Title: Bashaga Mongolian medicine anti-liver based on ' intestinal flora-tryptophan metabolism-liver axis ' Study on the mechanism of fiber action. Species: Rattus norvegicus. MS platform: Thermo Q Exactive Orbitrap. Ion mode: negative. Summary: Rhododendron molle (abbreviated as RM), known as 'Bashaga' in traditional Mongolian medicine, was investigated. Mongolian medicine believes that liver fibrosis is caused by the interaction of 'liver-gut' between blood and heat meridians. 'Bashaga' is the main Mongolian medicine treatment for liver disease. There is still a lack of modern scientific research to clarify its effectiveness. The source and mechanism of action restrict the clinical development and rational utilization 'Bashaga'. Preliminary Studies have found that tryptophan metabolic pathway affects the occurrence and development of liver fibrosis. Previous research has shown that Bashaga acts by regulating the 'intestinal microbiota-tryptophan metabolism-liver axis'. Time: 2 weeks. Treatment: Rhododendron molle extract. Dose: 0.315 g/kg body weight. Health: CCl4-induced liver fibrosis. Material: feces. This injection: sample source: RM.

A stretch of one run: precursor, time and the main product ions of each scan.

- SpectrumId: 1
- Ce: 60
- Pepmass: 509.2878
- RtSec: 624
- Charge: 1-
| m/e | I(rel) |
| :--- | :--- |
| 91.1099 | 16 |
| 121.0646 | 67 |
| 149.0596 | 100 |
| 245.0613 | 18 |
| 301.2035 | 17 |

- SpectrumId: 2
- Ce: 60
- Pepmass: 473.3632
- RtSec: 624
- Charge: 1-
| m/e | I(rel) |
| :--- | :--- |
| 145.9598 | 79 |
| 226.8542 | 81 |
| 276.3185 | 95 |
| 327.8559 | 88 |
| 395.8571 | 100 |

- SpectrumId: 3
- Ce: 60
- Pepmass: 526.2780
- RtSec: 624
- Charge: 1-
| m/e | I(rel) |
| :--- | :--- |
| 61.9869 | 100 |
| 70.8927 | 5 |
| 85.9401 | 5 |
| 85.9508 | 6 |
| 99.9242 | 8 |
| 196.1074 | 6 |
| 412.1508 | 5 |

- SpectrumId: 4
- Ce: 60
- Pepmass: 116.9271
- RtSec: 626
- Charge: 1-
| m/e | I(rel) |
| :--- | :--- |
| 99.9243 | 100 |
| 100.9244 | 15 |
| 116.9271 | 12 |

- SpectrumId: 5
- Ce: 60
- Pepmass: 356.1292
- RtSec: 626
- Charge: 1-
| m/e | I(rel) |
| :--- | :--- |
| 61.0183 | 4 |
| 61.9867 | 26 |
| 99.9242 | 100 |
| 175.1347 | 5 |
| 352.2659 | 5 |

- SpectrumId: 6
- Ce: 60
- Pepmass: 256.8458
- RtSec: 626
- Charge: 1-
| m/e | I(rel) |
| :--- | :--- |
| 52.9361 | 5 |
| 99.9243 | 100 |
| 116.9273 | 67 |
| 117.9273 | 6 |
| 180.2279 | 6 |

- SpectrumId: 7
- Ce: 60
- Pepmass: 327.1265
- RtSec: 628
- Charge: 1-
| m/e | I(rel) |
| :--- | :--- |
| 61.9867 | 3 |
| 79.0294 | 4 |
| 99.9243 | 100 |
| 100.9246 | 4 |
| 115.9190 | 16 |
| 116.9271 | 87 |
| 118.1208 | 3 |
| 129.0594 | 3 |
| 201.9051 | 4 |
| 287.0310 | 4 |

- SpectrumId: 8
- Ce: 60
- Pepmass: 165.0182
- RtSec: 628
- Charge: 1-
| m/e | I(rel) |
| :--- | :--- |
| 52.7491 | 23 |
| 58.3646 | 21 |
| 61.9868 | 42 |
| 67.8209 | 23 |
| 81.4952 | 23 |
| 92.3435 | 100 |
| 119.4491 | 20 |
| 142.8014 | 21 |

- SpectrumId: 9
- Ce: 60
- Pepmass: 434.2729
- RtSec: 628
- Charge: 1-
| m/e | I(rel) |
| :--- | :--- |
| 84.0950 | 89 |
| 85.0512 | 89 |
| 102.1120 | 92 |
| 169.0994 | 100 |
| 390.0893 | 94 |

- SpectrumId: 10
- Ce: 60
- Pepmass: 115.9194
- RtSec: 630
| m/e | I(rel) |
| :--- | :--- |
| 99.9243 | 100 |
| 100.9245 | 5 |
| 115.9193 | 14 |

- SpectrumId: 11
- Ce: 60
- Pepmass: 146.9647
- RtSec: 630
| m/e | I(rel) |
| :--- | :--- |
| 61.9869 | 100 |

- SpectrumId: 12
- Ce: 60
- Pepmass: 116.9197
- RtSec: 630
| m/e | I(rel) |
| :--- | :--- |
| 99.9243 | 100 |
| 100.9244 | 15 |

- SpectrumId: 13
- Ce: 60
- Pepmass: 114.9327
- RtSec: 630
| m/e | I(rel) |
| :--- | :--- |
| 97.9299 | 7 |
| 99.9243 | 100 |

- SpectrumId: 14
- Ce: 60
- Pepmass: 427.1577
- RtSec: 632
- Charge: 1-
| m/e | I(rel) |
| :--- | :--- |
| 99.9242 | 100 |
| 100.9243 | 9 |
| 100.9319 | 11 |
| 115.9193 | 33 |
| 116.9270 | 35 |

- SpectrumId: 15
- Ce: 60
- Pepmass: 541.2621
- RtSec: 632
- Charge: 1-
| m/e | I(rel) |
| :--- | :--- |
| 69.9318 | 2 |
| 99.9243 | 47 |
| 100.9321 | 29 |
| 115.9193 | 100 |
| 133.1470 | 3 |
| 249.2738 | 3 |
| 521.0944 | 4 |

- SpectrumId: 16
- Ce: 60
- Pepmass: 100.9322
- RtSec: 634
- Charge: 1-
| m/e | I(rel) |
| :--- | :--- |
| 99.9243 | 100 |
| 100.9245 | 9 |
| 100.9321 | 6 |
| 100.9595 | 1 |

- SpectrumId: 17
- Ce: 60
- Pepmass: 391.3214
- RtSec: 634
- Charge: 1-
| m/e | I(rel) |
| :--- | :--- |
| 81.0332 | 100 |
| 109.1158 | 13 |
| 122.0356 | 19 |
| 391.3204 | 55 |

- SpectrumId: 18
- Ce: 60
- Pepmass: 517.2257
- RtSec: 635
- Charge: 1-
| m/e | I(rel) |
| :--- | :--- |
| 99.9243 | 100 |
| 102.1220 | 4 |
| 115.9192 | 7 |
| 116.9270 | 50 |
| 120.1454 | 3 |
| 181.2093 | 3 |
| 200.9614 | 3 |
| 274.7263 | 3 |
| 381.0227 | 3 |
| 411.0888 | 3 |

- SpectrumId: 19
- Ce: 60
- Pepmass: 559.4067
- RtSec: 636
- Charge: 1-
| m/e | I(rel) |
| :--- | :--- |
| 54.0837 | 5 |
| 61.9869 | 100 |
| 66.9573 | 5 |
| 81.0513 | 5 |
| 86.9357 | 5 |
| 472.3675 | 6 |

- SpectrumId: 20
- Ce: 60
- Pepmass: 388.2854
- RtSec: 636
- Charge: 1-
| m/e | I(rel) |
| :--- | :--- |
| 61.9868 | 100 |
| 72.0075 | 56 |
| 127.8853 | 57 |
| 137.9008 | 56 |
| 188.2073 | 49 |

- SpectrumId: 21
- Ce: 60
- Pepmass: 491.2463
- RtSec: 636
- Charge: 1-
| m/e | I(rel) |
| :--- | :--- |
| 95.0124 | 2 |
| 99.9243 | 100 |
| 100.9248 | 3 |
| 109.0280 | 5 |
| 115.9194 | 16 |
| 116.9273 | 3 |
| 123.0074 | 4 |
| 137.0227 | 4 |
| 473.0699 | 2 |
| 491.2451 | 3 |

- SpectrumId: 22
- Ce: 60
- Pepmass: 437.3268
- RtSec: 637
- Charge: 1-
| m/e | I(rel) |
| :--- | :--- |
| 59.9795 | 40 |
| 82.9350 | 48 |
| 99.9244 | 100 |
| 116.9271 | 44 |
| 138.9998 | 42 |
| 275.2285 | 43 |
| 285.3190 | 50 |

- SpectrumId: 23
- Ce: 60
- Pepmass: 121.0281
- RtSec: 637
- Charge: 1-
| m/e | I(rel) |
| :--- | :--- |
| 61.9869 | 100 |
| 101.1019 | 9 |
| 121.0286 | 11 |

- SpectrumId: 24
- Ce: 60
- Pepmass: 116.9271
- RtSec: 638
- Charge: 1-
| m/e | I(rel) |
| :--- | :--- |
| 99.9243 | 100 |
| 100.9244 | 15 |
| 116.9270 | 11 |

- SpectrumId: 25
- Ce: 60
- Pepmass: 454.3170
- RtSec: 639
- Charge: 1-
| m/e | I(rel) |
| :--- | :--- |
| 61.9870 | 100 |
| 68.9400 | 11 |
| 99.9241 | 13 |
| 115.9197 | 13 |
| 118.9641 | 13 |
| 402.2174 | 12 |
| 443.1240 | 14 |

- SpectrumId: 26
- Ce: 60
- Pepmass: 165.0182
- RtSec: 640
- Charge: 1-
| m/e | I(rel) |
| :--- | :--- |
| 58.2840 | 67 |
| 65.3721 | 66 |
| 92.3407 | 100 |
| 106.2249 | 69 |
| 136.6828 | 80 |

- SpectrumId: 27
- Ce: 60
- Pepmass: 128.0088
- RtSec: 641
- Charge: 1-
| m/e | I(rel) |
| :--- | :--- |
| 53.1050 | 90 |
| 53.5937 | 90 |
| 57.0687 | 90 |
| 57.4483 | 84 |
| 59.0437 | 100 |
| 64.8846 | 94 |
| 66.8305 | 89 |
| 83.4994 | 95 |

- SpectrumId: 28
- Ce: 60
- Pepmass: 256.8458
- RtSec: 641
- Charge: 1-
| m/e | I(rel) |
| :--- | :--- |
| 61.9867 | 11 |
| 66.9685 | 8 |
| 78.0343 | 8 |
| 96.1180 | 7 |
| 99.9242 | 100 |
| 100.9250 | 9 |
| 116.9271 | 69 |
| 121.9030 | 10 |

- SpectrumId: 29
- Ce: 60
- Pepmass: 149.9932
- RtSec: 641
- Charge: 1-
| m/e | I(rel) |
| :--- | :--- |
| 52.0268 | 21 |
| 56.9536 | 21 |
| 75.0447 | 23 |
| 116.0530 | 26 |
| 118.8981 | 100 |

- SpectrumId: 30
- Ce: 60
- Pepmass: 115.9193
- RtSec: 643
| m/e | I(rel) |
| :--- | :--- |
| 99.9243 | 100 |
| 100.9244 | 5 |
| 115.9193 | 16 |

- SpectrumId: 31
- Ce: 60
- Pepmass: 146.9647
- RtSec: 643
| m/e | I(rel) |
| :--- | :--- |
| 61.9869 | 100 |

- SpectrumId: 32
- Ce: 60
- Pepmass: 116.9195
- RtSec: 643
| m/e | I(rel) |
| :--- | :--- |
| 99.9243 | 100 |
| 100.9244 | 14 |

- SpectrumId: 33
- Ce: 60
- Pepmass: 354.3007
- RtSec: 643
| m/e | I(rel) |
| :--- | :--- |
| 51.9291 | 11 |
| 80.0407 | 13 |
| 99.9242 | 100 |
| 100.9244 | 19 |
| 115.9188 | 16 |
| 116.9269 | 79 |
| 117.9272 | 32 |
| 126.8291 | 12 |
| 130.0861 | 65 |

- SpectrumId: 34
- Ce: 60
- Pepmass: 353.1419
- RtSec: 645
| m/e | I(rel) |
| :--- | :--- |
| 99.9244 | 81 |
| 115.9194 | 10 |
| 116.9268 | 100 |
| 168.9454 | 9 |
| 289.3171 | 10 |
| 320.7133 | 8 |
| 325.3659 | 8 |
| 338.1714 | 7 |

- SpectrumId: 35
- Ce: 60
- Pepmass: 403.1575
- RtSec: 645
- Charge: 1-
| m/e | I(rel) |
| :--- | :--- |
| 99.9243 | 100 |
| 100.9319 | 3 |
| 115.9192 | 14 |
| 116.9271 | 47 |
| 375.7780 | 2 |

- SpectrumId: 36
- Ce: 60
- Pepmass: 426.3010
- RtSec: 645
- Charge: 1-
| m/e | I(rel) |
| :--- | :--- |
| 50.0433 | 33 |
| 52.0774 | 39 |
| 114.9176 | 46 |
| 116.9270 | 100 |
| 415.4385 | 50 |

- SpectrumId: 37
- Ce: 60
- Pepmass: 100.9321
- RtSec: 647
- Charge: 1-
| m/e | I(rel) |
| :--- | :--- |
| 99.9243 | 100 |
| 100.9244 | 9 |
| 100.9321 | 6 |
| 100.9594 | 2 |

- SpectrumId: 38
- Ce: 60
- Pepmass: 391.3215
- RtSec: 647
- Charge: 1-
| m/e | I(rel) |
| :--- | :--- |
| 63.9976 | 76 |
| 81.0322 | 88 |
| 82.9579 | 74 |
| 291.2244 | 100 |
| 365.1637 | 89 |

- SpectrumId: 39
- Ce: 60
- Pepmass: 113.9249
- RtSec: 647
| m/e | I(rel) |
| :--- | :--- |
| 97.9298 | 100 |
| 113.9248 | 18 |

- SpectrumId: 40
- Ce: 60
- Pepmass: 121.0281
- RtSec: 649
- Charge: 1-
| m/e | I(rel) |
| :--- | :--- |
| 52.8566 | 9 |
| 56.9775 | 9 |
| 61.9869 | 100 |
| 78.8087 | 9 |
| 82.8455 | 9 |
| 92.3403 | 20 |
| 92.3450 | 13 |
| 105.6734 | 9 |
| 109.2136 | 11 |
| 121.0282 | 13 |

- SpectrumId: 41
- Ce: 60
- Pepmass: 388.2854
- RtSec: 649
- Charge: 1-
| m/e | I(rel) |
| :--- | :--- |
| 55.9564 | 68 |
| 100.0884 | 87 |
| 206.2261 | 100 |
| 299.3638 | 100 |
| 314.2971 | 89 |

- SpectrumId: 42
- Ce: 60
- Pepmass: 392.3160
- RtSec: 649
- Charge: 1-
| m/e | I(rel) |
| :--- | :--- |
| 50.8978 | 47 |
| 51.1694 | 53 |
| 59.1839 | 46 |
| 60.8766 | 48 |
| 61.9867 | 62 |
| 82.1875 | 62 |
| 92.3439 | 100 |
| 127.2914 | 61 |
| 132.5266 | 62 |
| 230.4312 | 60 |

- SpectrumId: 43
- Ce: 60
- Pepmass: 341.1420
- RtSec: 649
| m/e | I(rel) |
| :--- | :--- |
| 99.9243 | 66 |
| 100.9244 | 5 |
| 100.9321 | 6 |
| 115.9195 | 17 |
| 116.9272 | 100 |
| 117.9272 | 6 |
| 163.1117 | 6 |
| 164.1150 | 7 |

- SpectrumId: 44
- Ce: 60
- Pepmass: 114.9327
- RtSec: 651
| m/e | I(rel) |
| :--- | :--- |
| 97.9298 | 6 |
| 99.9243 | 100 |

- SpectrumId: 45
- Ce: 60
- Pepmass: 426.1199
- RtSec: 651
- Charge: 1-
| m/e | I(rel) |
| :--- | :--- |
| 61.9870 | 5 |
| 69.9046 | 3 |
| 99.9244 | 76 |
| 115.9192 | 16 |
| 116.9271 | 100 |
| 117.9276 | 4 |
| 187.1800 | 3 |

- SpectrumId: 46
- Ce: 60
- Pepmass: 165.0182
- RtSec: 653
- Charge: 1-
| m/e | I(rel) |
| :--- | :--- |
| 52.1421 | 20 |
| 56.8085 | 18 |
| 61.3819 | 18 |
| 61.9871 | 19 |
| 92.3430 | 100 |
| 121.0286 | 46 |
| 130.3139 | 22 |
| 160.6886 | 21 |
| 162.5993 | 23 |

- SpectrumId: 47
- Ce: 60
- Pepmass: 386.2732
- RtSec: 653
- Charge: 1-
| m/e | I(rel) |
| :--- | :--- |
| 99.9242 | 100 |
| 115.9194 | 58 |
| 127.1289 | 35 |
| 257.2184 | 47 |
| 378.7536 | 44 |

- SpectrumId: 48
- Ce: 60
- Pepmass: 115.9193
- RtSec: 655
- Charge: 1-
| m/e | I(rel) |
| :--- | :--- |
| 99.9243 | 100 |
| 100.9244 | 6 |
| 115.9193 | 9 |

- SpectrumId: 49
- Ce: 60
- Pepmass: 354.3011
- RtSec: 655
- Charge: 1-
| m/e | I(rel) |
| :--- | :--- |
| 64.9861 | 51 |
| 99.9243 | 100 |
| 116.9273 | 74 |
| 139.0541 | 54 |

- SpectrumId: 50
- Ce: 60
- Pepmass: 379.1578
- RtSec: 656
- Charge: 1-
| m/e | I(rel) |
| :--- | :--- |
| 99.9243 | 100 |
| 100.9245 | 6 |
| 100.9321 | 5 |
| 115.9193 | 18 |
| 116.9271 | 90 |
| 117.9272 | 6 |

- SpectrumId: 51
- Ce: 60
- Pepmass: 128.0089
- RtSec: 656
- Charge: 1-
| m/e | I(rel) |
| :--- | :--- |
| 52.3497 | 18 |
| 56.8005 | 19 |
| 82.0906 | 25 |
| 92.3388 | 26 |
| 92.3439 | 100 |
| 93.2354 | 20 |
| 99.9242 | 32 |
| 125.6067 | 24 |

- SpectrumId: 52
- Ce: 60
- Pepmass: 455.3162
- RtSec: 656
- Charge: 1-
| m/e | I(rel) |
| :--- | :--- |
| 51.0375 | 14 |
| 61.9870 | 25 |
| 76.9033 | 19 |
| 99.9245 | 74 |
| 115.9196 | 29 |
| 163.0749 | 100 |
| 232.1790 | 19 |

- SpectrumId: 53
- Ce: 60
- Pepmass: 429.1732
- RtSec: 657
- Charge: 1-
| m/e | I(rel) |
| :--- | :--- |
| 56.9124 | 3 |
| 99.9243 | 100 |
| 111.0379 | 3 |
| 114.9324 | 4 |
| 115.9192 | 32 |
| 116.9272 | 65 |
| 118.0929 | 4 |
| 121.1135 | 4 |
| 137.8860 | 4 |

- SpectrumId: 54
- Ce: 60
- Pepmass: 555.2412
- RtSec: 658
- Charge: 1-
| m/e | I(rel) |
| :--- | :--- |
| 61.9868 | 9 |
| 78.9218 | 6 |
| 99.9243 | 100 |
| 115.9196 | 14 |
| 116.9270 | 11 |
| 122.9747 | 6 |
| 146.8880 | 6 |
| 311.6612 | 6 |
| 493.5210 | 6 |

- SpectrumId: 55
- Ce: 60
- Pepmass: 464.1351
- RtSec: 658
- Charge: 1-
| m/e | I(rel) |
| :--- | :--- |
| 61.9867 | 4 |
| 78.0675 | 2 |
| 96.9584 | 16 |
| 99.9243 | 100 |
| 100.9245 | 3 |
| 100.9321 | 3 |
| 108.9920 | 3 |
| 115.9193 | 21 |
| 116.9271 | 98 |
| 117.9271 | 4 |

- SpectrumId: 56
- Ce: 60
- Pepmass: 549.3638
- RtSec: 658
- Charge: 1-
| m/e | I(rel) |
| :--- | :--- |
| 78.0938 | 85 |
| 141.1312 | 95 |
| 141.1427 | 92 |
| 336.9618 | 100 |

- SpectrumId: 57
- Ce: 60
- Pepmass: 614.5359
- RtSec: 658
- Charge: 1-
| m/e | I(rel) |
| :--- | :--- |
| 51.9337 | 15 |
| 53.9272 | 16 |
| 53.9301 | 16 |
| 61.9868 | 100 |
| 79.8770 | 20 |
| 84.0438 | 36 |
| 167.8646 | 16 |
| 188.0608 | 19 |
| 205.1370 | 16 |
| 600.4363 | 19 |

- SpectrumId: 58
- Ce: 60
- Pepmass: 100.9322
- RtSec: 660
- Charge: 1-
| m/e | I(rel) |
| :--- | :--- |
| 99.9243 | 100 |
| 100.9245 | 9 |
| 100.9321 | 7 |
| 100.9593 | 1 |

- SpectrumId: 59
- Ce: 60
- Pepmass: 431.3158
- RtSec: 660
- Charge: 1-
| m/e | I(rel) |
| :--- | :--- |
| 99.9243 | 9 |
| 107.0487 | 97 |
| 111.9369 | 7 |
| 122.0359 | 15 |
| 135.0439 | 100 |
| 177.9024 | 17 |
| 315.0920 | 8 |
| 364.0445 | 11 |

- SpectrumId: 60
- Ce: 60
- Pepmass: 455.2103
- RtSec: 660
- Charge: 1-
| m/e | I(rel) |
| :--- | :--- |
| 57.9850 | 5 |
| 71.0122 | 6 |
| 99.9243 | 100 |
| 100.9243 | 19 |
| 100.9317 | 9 |
| 115.9192 | 56 |
| 116.9272 | 47 |
| 249.1692 | 5 |
| 264.0688 | 5 |
| 428.2797 | 6 |

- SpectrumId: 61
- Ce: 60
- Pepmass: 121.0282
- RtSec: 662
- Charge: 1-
| m/e | I(rel) |
| :--- | :--- |
| 59.9327 | 9 |
| 61.9868 | 100 |
| 62.5504 | 7 |
| 67.3335 | 8 |
| 80.8118 | 10 |
| 87.5224 | 10 |
| 92.3436 | 20 |

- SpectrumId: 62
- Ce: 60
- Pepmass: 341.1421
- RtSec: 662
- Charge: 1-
| m/e | I(rel) |
| :--- | :--- |
| 99.9243 | 94 |
| 100.9244 | 5 |
| 100.9318 | 6 |
| 115.9194 | 17 |
| 116.9271 | 100 |
| 117.9271 | 7 |

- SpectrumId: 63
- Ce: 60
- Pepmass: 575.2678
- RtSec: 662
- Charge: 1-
| m/e | I(rel) |
| :--- | :--- |
| 53.0726 | 4 |
| 99.9243 | 100 |
| 115.9190 | 10 |
| 116.9272 | 29 |
| 336.3977 | 5 |
| 359.8549 | 6 |
| 391.2399 | 5 |

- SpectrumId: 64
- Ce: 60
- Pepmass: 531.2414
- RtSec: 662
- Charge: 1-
| m/e | I(rel) |
| :--- | :--- |
| 61.9870 | 5 |
| 83.9917 | 6 |
| 99.9244 | 100 |
| 107.0486 | 5 |
| 115.9193 | 22 |
| 116.9270 | 22 |
| 342.3072 | 6 |
| 424.1192 | 6 |
| 432.8497 | 5 |
| 521.0803 | 9 |

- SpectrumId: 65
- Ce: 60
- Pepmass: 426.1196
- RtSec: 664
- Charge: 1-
| m/e | I(rel) |
| :--- | :--- |
| 61.9869 | 12 |
| 88.0373 | 8 |
| 99.9242 | 78 |
| 115.9196 | 11 |
| 116.9270 | 100 |
| 132.9219 | 9 |
| 245.2146 | 9 |

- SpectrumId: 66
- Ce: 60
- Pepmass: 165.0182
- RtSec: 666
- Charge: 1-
| m/e | I(rel) |
| :--- | :--- |
| 63.6239 | 52 |
| 80.7667 | 54 |
| 89.9236 | 70 |
| 98.5530 | 52 |
| 103.6067 | 54 |
| 106.8305 | 56 |
| 121.0279 | 100 |
| 122.4608 | 71 |
| 125.5816 | 57 |
| 153.6695 | 57 |

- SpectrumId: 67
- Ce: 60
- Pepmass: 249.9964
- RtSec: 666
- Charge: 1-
| m/e | I(rel) |
| :--- | :--- |
| 58.8874 | 58 |
| 61.9867 | 100 |
| 90.4775 | 66 |
| 92.3406 | 87 |
| 99.9238 | 73 |
| 100.2863 | 59 |

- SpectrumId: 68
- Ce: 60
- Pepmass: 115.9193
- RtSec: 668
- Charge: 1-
| m/e | I(rel) |
| :--- | :--- |
| 99.9243 | 100 |
| 100.9244 | 7 |
| 115.9193 | 10 |

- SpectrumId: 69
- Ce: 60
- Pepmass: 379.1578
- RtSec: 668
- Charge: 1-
| m/e | I(rel) |
| :--- | :--- |
| 99.9243 | 100 |
| 100.9240 | 4 |
| 100.9318 | 3 |
| 115.9192 | 22 |
| 116.9271 | 77 |
| 117.9274 | 3 |

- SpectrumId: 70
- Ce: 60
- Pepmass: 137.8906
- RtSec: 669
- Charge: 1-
| m/e | I(rel) |
| :--- | :--- |
| 52.0559 | 5 |
| 55.9472 | 5 |
| 93.0331 | 50 |
| 99.9242 | 100 |
| 100.9243 | 28 |
| 101.9227 | 19 |
| 116.1378 | 5 |
| 120.8874 | 5 |
| 137.8905 | 7 |

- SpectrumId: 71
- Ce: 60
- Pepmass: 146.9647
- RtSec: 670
| m/e | I(rel) |
| :--- | :--- |
| 61.9869 | 100 |

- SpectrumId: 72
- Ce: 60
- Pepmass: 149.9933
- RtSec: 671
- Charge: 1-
| m/e | I(rel) |
| :--- | :--- |
| 58.7553 | 12 |
| 61.3725 | 13 |
| 88.6389 | 14 |
| 92.3416 | 100 |
| 104.0965 | 13 |
| 110.3880 | 16 |
| 118.8982 | 63 |

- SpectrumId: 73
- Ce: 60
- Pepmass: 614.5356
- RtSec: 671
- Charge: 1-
| m/e | I(rel) |
| :--- | :--- |
| 57.5713 | 56 |
| 60.2380 | 47 |
| 84.2290 | 53 |
| 92.3428 | 100 |
| 110.7943 | 64 |
| 130.2899 | 52 |
| 160.0627 | 68 |
| 180.5557 | 66 |
| 226.2849 | 61 |

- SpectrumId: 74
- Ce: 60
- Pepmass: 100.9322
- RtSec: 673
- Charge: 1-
| m/e | I(rel) |
| :--- | :--- |
| 99.9243 | 100 |
| 100.9244 | 8 |
| 100.9320 | 7 |
| 100.9594 | 2 |

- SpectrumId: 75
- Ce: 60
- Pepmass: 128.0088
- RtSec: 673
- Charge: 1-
| m/e | I(rel) |
| :--- | :--- |
| 57.1090 | 19 |
| 57.8497 | 15 |
| 85.2476 | 19 |
| 89.0672 | 17 |
| 92.3409 | 100 |
| 112.7066 | 18 |

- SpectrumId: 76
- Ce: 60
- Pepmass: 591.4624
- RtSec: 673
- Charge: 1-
| m/e | I(rel) |
| :--- | :--- |
| 51.8834 | 50 |
| 58.1717 | 57 |
| 61.9865 | 58 |
| 67.6743 | 50 |
| 74.7612 | 60 |
| 92.3439 | 100 |
| 123.8152 | 61 |
| 182.3951 | 56 |
| 186.3403 | 62 |
| 227.0968 | 56 |

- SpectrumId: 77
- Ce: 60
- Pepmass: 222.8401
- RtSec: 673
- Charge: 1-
| m/e | I(rel) |
| :--- | :--- |
| 52.6736 | 7 |
| 56.7477 | 7 |
| 61.9864 | 8 |
| 73.2350 | 7 |
| 92.3393 | 8 |
| 99.9244 | 100 |
| 138.4528 | 8 |
| 143.0350 | 7 |

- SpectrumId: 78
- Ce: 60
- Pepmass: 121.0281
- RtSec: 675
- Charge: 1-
| m/e | I(rel) |
| :--- | :--- |
| 55.2440 | 10 |
| 57.7337 | 10 |
| 60.6646 | 8 |
| 61.9869 | 100 |
| 65.2328 | 8 |
| 90.2687 | 9 |
| 92.3398 | 39 |
| 92.3460 | 20 |
| 94.1461 | 8 |
| 103.3673 | 8 |

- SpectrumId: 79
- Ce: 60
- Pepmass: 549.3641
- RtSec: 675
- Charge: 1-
| m/e | I(rel) |
| :--- | :--- |
| 54.0119 | 72 |
| 71.0767 | 77 |
| 186.1092 | 99 |
| 194.0767 | 100 |
| 406.8466 | 94 |

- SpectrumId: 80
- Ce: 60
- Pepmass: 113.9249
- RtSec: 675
| m/e | I(rel) |
| :--- | :--- |
| 97.9299 | 100 |
| 113.9248 | 19 |

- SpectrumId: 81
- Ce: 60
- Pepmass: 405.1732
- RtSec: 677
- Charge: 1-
| m/e | I(rel) |
| :--- | :--- |
| 58.0011 | 6 |
| 59.0413 | 7 |
| 61.9871 | 8 |
| 99.9242 | 100 |
| 116.9273 | 88 |
| 133.8240 | 8 |
| 196.1410 | 8 |
| 320.9596 | 8 |

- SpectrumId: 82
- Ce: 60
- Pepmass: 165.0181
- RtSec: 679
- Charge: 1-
| m/e | I(rel) |
| :--- | :--- |
| 74.9497 | 78 |
| 81.0981 | 100 |
| 81.9884 | 75 |
| 117.8546 | 78 |
| 129.0865 | 96 |
| 130.1006 | 86 |

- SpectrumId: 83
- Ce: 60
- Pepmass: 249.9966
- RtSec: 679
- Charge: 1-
| m/e | I(rel) |
| :--- | :--- |
| 61.9867 | 100 |
| 70.2830 | 22 |
| 71.1155 | 27 |
| 90.6549 | 23 |
| 92.3432 | 31 |
| 94.6476 | 22 |
| 103.3343 | 22 |
| 121.2053 | 19 |
| 137.7293 | 22 |
| 173.2240 | 24 |

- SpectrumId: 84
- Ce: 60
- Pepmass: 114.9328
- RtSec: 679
| m/e | I(rel) |
| :--- | :--- |
| 97.9299 | 4 |
| 99.9243 | 100 |

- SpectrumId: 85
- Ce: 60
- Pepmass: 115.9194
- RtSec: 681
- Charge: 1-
| m/e | I(rel) |
| :--- | :--- |
| 99.9243 | 100 |
| 100.9244 | 7 |
| 115.9193 | 11 |

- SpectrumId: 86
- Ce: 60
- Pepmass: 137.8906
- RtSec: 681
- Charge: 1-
| m/e | I(rel) |
| :--- | :--- |
| 79.9583 | 4 |
| 93.0330 | 34 |
| 99.9243 | 100 |
| 100.9244 | 26 |
| 101.9226 | 10 |
| 137.8902 | 9 |

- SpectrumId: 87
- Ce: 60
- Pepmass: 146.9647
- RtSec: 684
| m/e | I(rel) |
| :--- | :--- |
| 61.9869 | 100 |

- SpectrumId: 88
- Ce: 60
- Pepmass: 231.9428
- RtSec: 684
| m/e | I(rel) |
| :--- | :--- |
| 61.9869 | 100 |
| 64.6230 | 2 |
| 92.3435 | 3 |
| 99.9242 | 3 |
| 143.3808 | 2 |
| 160.2700 | 2 |
| 173.4146 | 2 |
| 209.2758 | 2 |

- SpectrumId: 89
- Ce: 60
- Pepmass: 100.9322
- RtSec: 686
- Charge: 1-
| m/e | I(rel) |
| :--- | :--- |
| 99.9243 | 100 |
| 100.9245 | 9 |
| 100.9321 | 7 |
| 100.9594 | 3 |

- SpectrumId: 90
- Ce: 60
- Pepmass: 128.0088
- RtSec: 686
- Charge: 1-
| m/e | I(rel) |
| :--- | :--- |
| 56.3246 | 67 |
| 67.0501 | 81 |
| 70.6669 | 69 |
| 81.4418 | 76 |
| 82.7925 | 92 |
| 92.3437 | 100 |
| 95.0219 | 84 |
| 99.9241 | 90 |

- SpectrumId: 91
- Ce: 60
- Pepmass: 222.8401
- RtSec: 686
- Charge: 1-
| m/e | I(rel) |
| :--- | :--- |
| 61.9868 | 8 |
| 67.0489 | 7 |
| 73.0778 | 7 |
| 83.0491 | 7 |
| 87.1071 | 7 |
| 99.1099 | 8 |
| 99.9245 | 100 |
| 141.9604 | 7 |

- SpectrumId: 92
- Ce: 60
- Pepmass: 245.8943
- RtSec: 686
| m/e | I(rel) |
| :--- | :--- |
| 55.2841 | 3 |
| 61.9869 | 100 |
| 63.5312 | 3 |
| 87.8096 | 3 |
| 92.3415 | 6 |
| 121.7540 | 3 |
| 142.2221 | 3 |

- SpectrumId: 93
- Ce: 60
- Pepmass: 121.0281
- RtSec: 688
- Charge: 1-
| m/e | I(rel) |
| :--- | :--- |
| 50.3888 | 9 |
| 54.1162 | 8 |
| 54.4248 | 9 |
| 54.5634 | 8 |
| 61.9868 | 100 |
| 63.8114 | 9 |
| 90.2628 | 9 |
| 92.3425 | 41 |
| 105.0737 | 11 |
| 111.2850 | 12 |

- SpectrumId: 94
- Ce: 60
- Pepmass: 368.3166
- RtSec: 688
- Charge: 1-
| m/e | I(rel) |
| :--- | :--- |
| 61.9868 | 68 |
| 62.9932 | 40 |
| 130.0863 | 100 |
| 216.8639 | 52 |
| 219.2196 | 51 |
| 227.7760 | 42 |
| 267.2137 | 49 |

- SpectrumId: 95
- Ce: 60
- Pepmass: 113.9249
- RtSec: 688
| m/e | I(rel) |
| :--- | :--- |
| 97.9299 | 100 |
| 113.9249 | 21 |

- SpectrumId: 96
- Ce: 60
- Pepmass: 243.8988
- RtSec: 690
| m/e | I(rel) |
| :--- | :--- |
| 61.9869 | 100 |

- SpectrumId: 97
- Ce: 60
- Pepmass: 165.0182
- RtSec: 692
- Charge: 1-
| m/e | I(rel) |
| :--- | :--- |
| 52.0068 | 90 |
| 55.5360 | 81 |
| 58.5689 | 84 |
| 63.9259 | 91 |
| 67.8432 | 91 |
| 91.2726 | 100 |
| 91.8025 | 92 |
| 92.3445 | 93 |
| 143.0203 | 100 |

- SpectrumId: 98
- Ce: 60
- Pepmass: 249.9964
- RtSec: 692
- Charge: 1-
| m/e | I(rel) |
| :--- | :--- |
| 59.9169 | 22 |
| 61.9868 | 100 |
| 65.6115 | 24 |
| 87.6029 | 23 |
| 92.3416 | 35 |
| 109.4158 | 26 |
| 110.2082 | 26 |
| 124.8199 | 24 |
| 191.3490 | 27 |
| 224.8587 | 24 |

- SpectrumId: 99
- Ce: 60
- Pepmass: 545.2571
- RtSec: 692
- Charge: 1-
| m/e | I(rel) |
| :--- | :--- |
| 61.9869 | 9 |
| 62.9832 | 7 |
| 99.9242 | 100 |
| 116.9270 | 31 |
| 124.0395 | 7 |
| 242.7851 | 7 |
| 330.9520 | 8 |

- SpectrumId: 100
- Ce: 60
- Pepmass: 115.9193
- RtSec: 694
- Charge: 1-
| m/e | I(rel) |
| :--- | :--- |
| 99.9243 | 100 |
| 100.9244 | 8 |
| 115.9193 | 11 |
